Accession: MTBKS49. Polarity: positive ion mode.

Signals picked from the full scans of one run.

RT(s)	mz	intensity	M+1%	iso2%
55	628.101	5.9e1	-	-
55	247.039	8.2e1	-	-
55	490.166	4.7e1	-	-
56	497.988	4.4e1	-	-
56	448.157	3.7e1	-	-
56	346.043	1.2e2	-	-
57	515.088	1.4e2	28	-
57	177.040	9.8e1	-	-
57	306.997	8.5e1	-	-
57	499.111	6.1e1	-	-
57	677.140	5.6e1	-	-
57	179.050	4.2e1	-	-
57	218.979	4.2e1	-	-
57	261.057	4.0e1	-	-
57	686.037	3.9e1	-	-
57	118.085	1.5e2	-	-
57	307.076	5.2e1	-	-
57	460.198	5.0e1	-	-
57	500.118	3.8e1	-	-
58	641.077	5.0e1	-	-
58	821.167	4.7e1	-	-
58	452.994	3.9e1	-	-
58	120.067	3.5e1	-	-
58	358.095	1.4e2	-	-
58	804.122	1.1e2	35	-
58	444.064	1.1e2	-	-
58	479.033	6.9e1	-	-
58	398.041	6.3e1	-	-
58	822.085	6.0e1	-	-
58	460.020	5.3e1	-	-
58	664.106	5.0e1	-	-
59	836.089	1.4e2	-	-
59	177.044	9.8e1	-	-
59	377.045	8.9e1	-	-
59	802.139	8.1e1	-	-
59	980.156	7.9e1	-	-
59	652.221	7.1e1	-	-
59	141.017	6.5e1	-	-
59	482.106	6.3e1	-	-
59	127.039	6.2e1	-	-
59	786.168	5.8e1	-	-
59	834.095	5.8e1	-	-
59	124.039	5.6e1	-	-
59	700.043	5.3e1	-	-
59	270.097	5.2e1	-	-
59	362.083	4.9e1	-	-
59	348.068	4.9e1	-	-
59	546.129	4.6e1	-	-
59	531.059	4.5e1	-	-
59	626.087	4.0e1	-	-
59	129.017	4.0e1	-	-
59	491.972	3.8e1	-	-
59	462.030	1.5e2	-	-
59	533.064	1.0e2	-	-
59	332.132	8.7e1	-	-
59	838.089	7.6e1	-	-
59	606.109	7.4e1	53	-
59	244.092	5.2e1	-	-
59	281.054	5.2e1	-	-
59	495.976	5.0e1	-	-
59	264.013	4.6e1	-	-
59	573.092	4.4e1	-	-
59	443.111	4.1e1	-	-
59	145.050	3.9e1	-	-
60	493.977	8.9e1	-	-
60	256.077	6.4e1	-	-
60	497.005	5.8e1	-	-
60	624.085	5.2e1	-	-
60	535.051	4.6e1	-	-
60	184.073	4.5e1	-	-
61	230.987	1.1e2	-	-
61	531.065	4.2e1	-	-
61	147.931	3.8e1	-	-
62	160.949	7.0e1	-	-
63	201.972	1.1e2	-	-
63	382.971	3.9e1	-	-
64	172.974	1.0e2	-	-
64	201.975	1.1e2	-	-
64	126.972	3.5e1	-	-
65	203.970	4.8e1	-	-
65	110.009	4.8e1	-	-
65	149.930	3.4e1	-	-
66	382.838	3.6e1	-	-
66	310.973	3.5e1	-	-
66	126.969	3.9e1	-	-
67	271.968	8.7e1	-	-
67	281.051	5.6e1	-	-
68	113.964	7.3e1	-	-
68	187.984	5.2e1	-	-
68	169.977	4.6e1	-	-
68	383.841	3.8e1	-	-
68	157.010	3.5e1	-	-
68	182.961	5.1e1	-	-
68	379.849	3.7e1	-	-
69	147.935	4.6e1	-	-
70	396.988	8.7e1	-	-
70	185.974	5.6e1	-	-
70	321.962	5.4e1	-	-
70	234.954	5.1e1	-	-
70	451.842	3.7e1	-	-
